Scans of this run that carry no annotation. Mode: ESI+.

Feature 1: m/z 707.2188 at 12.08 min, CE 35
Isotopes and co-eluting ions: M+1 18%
[331.3227,516] [507.6781,525] [518.2327,260] [520.0572,476] [543.4044,705] [545.4235,607] [577.5117,209] [612.0114,999] [617.1066,454] [647.3643,158] [661.9545,141]

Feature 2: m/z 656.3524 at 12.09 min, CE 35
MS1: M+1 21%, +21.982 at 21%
[215.2586,785] [387.0477,410] [525.4119,999] [638.2999,709]

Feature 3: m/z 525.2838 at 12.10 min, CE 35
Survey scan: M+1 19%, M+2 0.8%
[262.9407,999] [392.9383,64] [393.7192,933]

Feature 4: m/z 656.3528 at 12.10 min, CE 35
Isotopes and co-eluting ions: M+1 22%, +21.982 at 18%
[197.8902,213] [347.9697,130] [349.7377,999] [524.9497,796]

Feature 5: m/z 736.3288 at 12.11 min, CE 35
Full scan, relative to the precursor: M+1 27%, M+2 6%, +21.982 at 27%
[263.0820,178] [437.9131,230] [474.1376,109] [552.5717,259] [553.6491,187] [569.3321,590] [605.0005,999] [689.5632,282] [699.9969,513]

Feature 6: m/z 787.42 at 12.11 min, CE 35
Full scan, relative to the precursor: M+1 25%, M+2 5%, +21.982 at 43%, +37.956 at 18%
[263.1258,67] [343.7493,123] [448.5206,89] [525.0261,999] [655.8853,259]

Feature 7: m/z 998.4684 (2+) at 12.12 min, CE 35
[1884.6975,134] [1885.4143,111] [1887.3206,76] [1938.5291,67] [1949.5863,999] [1962.1941,131] [1964.9691,719] [1971.3674,759] [1981.2020,596] [1981.9120,552] [1987.3419,958] [1994.4368,158] [1997.3365,85]

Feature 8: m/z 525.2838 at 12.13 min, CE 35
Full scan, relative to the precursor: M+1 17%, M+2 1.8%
[263.0483,999] [393.1123,198] [393.8552,925]

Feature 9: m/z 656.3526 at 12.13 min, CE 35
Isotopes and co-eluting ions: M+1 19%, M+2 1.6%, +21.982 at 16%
[314.2834,701] [431.7966,966] [461.9890,442] [509.4561,999] [524.6495,227]

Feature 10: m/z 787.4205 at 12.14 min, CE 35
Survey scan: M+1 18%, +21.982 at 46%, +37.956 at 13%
[310.5374,999] [674.5289,134] [743.5524,480]

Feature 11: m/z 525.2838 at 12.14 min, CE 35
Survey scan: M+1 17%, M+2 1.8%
[262.9506,896] [263.9638,575] [347.2328,111] [365.2618,227] [392.6806,52] [393.7714,820] [394.7278,999] [467.2897,124]

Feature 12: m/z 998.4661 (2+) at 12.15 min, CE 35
[999.9795,45] [1755.4496,274] [1761.8005,59] [1801.9486,78] [1849.8341,53] [1853.5221,51] [1856.1447,63] [1890.3337,74] [1917.4156,70] [1918.1599,45] [1936.4309,51] [1948.4261,320] [1955.7284,72] [1961.5607,90] [1965.7118,44] [1969.0062,999] [1969.9806,70] [1976.2242,49] [1977.1129,275] [1984.5397,185] [1987.9286,127] [1994.8561,902] [1996.6389,309]

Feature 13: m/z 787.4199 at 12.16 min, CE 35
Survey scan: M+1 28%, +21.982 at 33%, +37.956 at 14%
[525.2449,999] [634.6185,748]

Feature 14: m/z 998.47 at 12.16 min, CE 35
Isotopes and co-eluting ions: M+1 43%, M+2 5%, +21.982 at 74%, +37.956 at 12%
[624.1378,159] [719.3360,999] [909.4613,452]

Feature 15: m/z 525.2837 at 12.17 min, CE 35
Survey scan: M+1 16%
[262.9259,920] [264.0488,617] [347.1688,85] [365.1829,241] [394.7146,999] [467.1304,75] [507.7925,59]

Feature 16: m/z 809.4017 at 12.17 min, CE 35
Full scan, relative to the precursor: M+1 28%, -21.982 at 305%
[466.8160,89] [546.9426,664] [677.7827,999] [689.5843,130]

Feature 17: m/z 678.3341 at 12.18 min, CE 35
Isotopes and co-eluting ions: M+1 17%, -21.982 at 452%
[277.2530,45] [284.7523,48] [365.3766,135] [366.3486,73] [415.9302,591] [422.8951,278] [424.1121,295] [534.1235,44] [546.7798,999] [619.0429,145] [660.0193,139]

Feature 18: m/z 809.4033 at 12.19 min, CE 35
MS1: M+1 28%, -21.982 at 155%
[415.2327,131] [416.0229,227] [463.2891,96] [525.5605,145] [546.6713,475] [547.4833,115] [677.7183,999] [678.6686,108] [689.3945,923] [749.7627,263] [760.8281,93]

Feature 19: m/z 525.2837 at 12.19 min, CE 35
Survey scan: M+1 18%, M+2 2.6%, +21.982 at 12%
[262.9645,981] [264.0338,513] [347.1975,121] [365.2139,282] [393.6623,999] [394.7976,777] [467.2802,131] [507.9868,45] [509.2538,40]

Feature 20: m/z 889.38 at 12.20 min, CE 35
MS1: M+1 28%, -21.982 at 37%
[385.1537,242] [661.4152,817] [780.7894,999] [870.5955,298] [887.7206,599]

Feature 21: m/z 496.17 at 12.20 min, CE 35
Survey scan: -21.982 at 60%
[365.2570,999]

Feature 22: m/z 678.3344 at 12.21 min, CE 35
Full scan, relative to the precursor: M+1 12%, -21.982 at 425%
[246.7478,69] [285.2432,47] [335.2216,321] [336.2355,93] [347.9278,192] [366.3463,151] [376.4286,84] [415.8832,298] [422.9143,329] [424.1077,999] [442.0321,72] [523.9130,53] [546.7568,859] [547.5298,236] [577.6645,74] [579.8471,209] [618.1395,59] [641.9453,50]

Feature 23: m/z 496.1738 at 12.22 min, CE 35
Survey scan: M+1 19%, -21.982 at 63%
[153.9410,59] [365.1399,999]

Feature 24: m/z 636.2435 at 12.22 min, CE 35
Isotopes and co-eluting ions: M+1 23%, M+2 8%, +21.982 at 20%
[363.2408,186] [381.8395,157] [504.2842,326] [504.9995,999] [511.0389,315] [617.5363,360] [618.4082,517]

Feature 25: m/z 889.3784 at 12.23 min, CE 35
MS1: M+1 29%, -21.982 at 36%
[647.6055,200] [697.9705,999] [735.5286,615] [853.2570,315]

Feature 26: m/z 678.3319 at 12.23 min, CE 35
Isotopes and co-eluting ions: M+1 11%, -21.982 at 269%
[365.1837,229] [366.3116,511] [415.9517,579] [423.0966,502] [423.9996,999] [524.0484,311] [542.2718,480] [546.7144,395] [547.3727,259] [553.3917,191] [589.9898,56] [591.4371,71] [617.8439,43] [640.3942,114] [660.1171,86]

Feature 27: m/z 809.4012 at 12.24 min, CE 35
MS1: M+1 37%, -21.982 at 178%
[439.3149,88] [467.0602,98] [555.1083,279] [574.0430,57] [662.1671,51] [678.5692,235] [689.2950,999] [705.5941,82]

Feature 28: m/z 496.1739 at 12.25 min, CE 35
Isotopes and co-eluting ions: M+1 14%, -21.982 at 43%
[154.0392,83] [365.2182,999]

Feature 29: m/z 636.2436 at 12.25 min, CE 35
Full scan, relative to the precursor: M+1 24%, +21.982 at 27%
[292.9726,80] [294.0977,386] [298.1344,415] [328.0544,78] [354.2112,293] [370.2505,170] [372.3210,290] [373.1793,223] [380.9195,94] [456.8922,142] [467.3199,321] [485.9568,204] [488.9429,126] [504.9405,726] [520.2422,146] [534.4874,93] [538.2495,244] [545.9026,999] [599.5291,392] [609.5963,247] [617.2161,351] [618.3265,548] [619.2836,510]

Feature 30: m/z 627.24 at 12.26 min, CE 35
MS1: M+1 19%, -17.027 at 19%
[280.1531,82] [285.1035,999] [327.1283,42] [365.1764,280] [370.1063,134] [373.1256,52] [408.1530,92] [455.9188,62] [461.3247,55] [480.1685,60] [495.5350,287] [496.2445,290] [501.9084,60] [510.9492,206] [512.1483,358] [529.3347,62] [555.2668,62] [565.8991,45] [567.1254,47] [591.0097,100] [591.6549,46] [609.2421,144]

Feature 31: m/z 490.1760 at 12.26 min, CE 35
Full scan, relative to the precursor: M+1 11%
[147.8865,831] [235.8812,67] [275.9843,234] [298.1865,169] [358.9641,526] [360.8035,107] [365.1794,67] [370.3134,305] [392.6762,208] [430.9732,273] [472.2987,999]

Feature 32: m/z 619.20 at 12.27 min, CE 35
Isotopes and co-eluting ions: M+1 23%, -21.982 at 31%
[276.0367,178] [277.1214,999] [331.9557,52] [365.1854,391] [370.2867,82] [370.9882,51] [392.4031,64] [421.4827,75] [428.3956,106] [488.2887,226] [494.1590,59] [558.2132,85] [561.4687,51] [575.4207,172] [583.1435,45] [591.4085,132] [601.3045,93]

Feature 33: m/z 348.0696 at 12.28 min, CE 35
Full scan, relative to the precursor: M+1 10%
[118.9257,60] [135.9561,999]

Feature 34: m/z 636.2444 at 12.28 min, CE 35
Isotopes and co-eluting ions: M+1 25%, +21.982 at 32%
[235.2064,175] [292.8895,282] [294.2700,349] [348.0847,63] [370.0635,659] [393.2842,262] [410.2783,180] [456.8109,78] [469.7388,49] [484.7140,267] [505.0450,999] [511.1344,180] [517.3020,308] [521.3817,99] [538.2382,248] [546.1660,352] [590.0446,122] [600.1489,476]

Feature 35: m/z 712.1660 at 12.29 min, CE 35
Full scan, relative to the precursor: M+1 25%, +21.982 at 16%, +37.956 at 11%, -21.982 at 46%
[365.1230,999] [369.0219,86] [370.0743,500]

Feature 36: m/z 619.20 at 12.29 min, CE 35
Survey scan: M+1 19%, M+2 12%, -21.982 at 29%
[276.1908,102] [277.2029,999] [365.2406,461] [391.8416,63] [393.2072,65] [488.3005,65] [499.0582,54] [574.3508,46] [575.1544,63]

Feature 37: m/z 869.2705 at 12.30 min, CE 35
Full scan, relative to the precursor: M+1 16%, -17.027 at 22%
[259.0527,387] [419.2221,378] [525.1526,538] [526.8484,537] [705.4140,672] [707.1987,213] [732.9482,214] [738.1863,999] [754.0723,340] [833.1391,402]

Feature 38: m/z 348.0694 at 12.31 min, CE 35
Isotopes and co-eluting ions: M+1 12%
[118.9750,55] [135.9152,999]

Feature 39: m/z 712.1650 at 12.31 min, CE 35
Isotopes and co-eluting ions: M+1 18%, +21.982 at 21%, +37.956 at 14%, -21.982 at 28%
[365.1159,999] [369.0893,109] [370.1179,574]

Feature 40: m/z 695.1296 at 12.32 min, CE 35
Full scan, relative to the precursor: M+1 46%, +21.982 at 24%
[348.0925,999] [370.0212,66]

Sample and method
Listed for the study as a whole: food metagenome, blank sample
Mass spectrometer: LTQ-FT (Thermo Fisher Scientific)
Run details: organism: food metagenome; food: Pork sausage Vienna
Project: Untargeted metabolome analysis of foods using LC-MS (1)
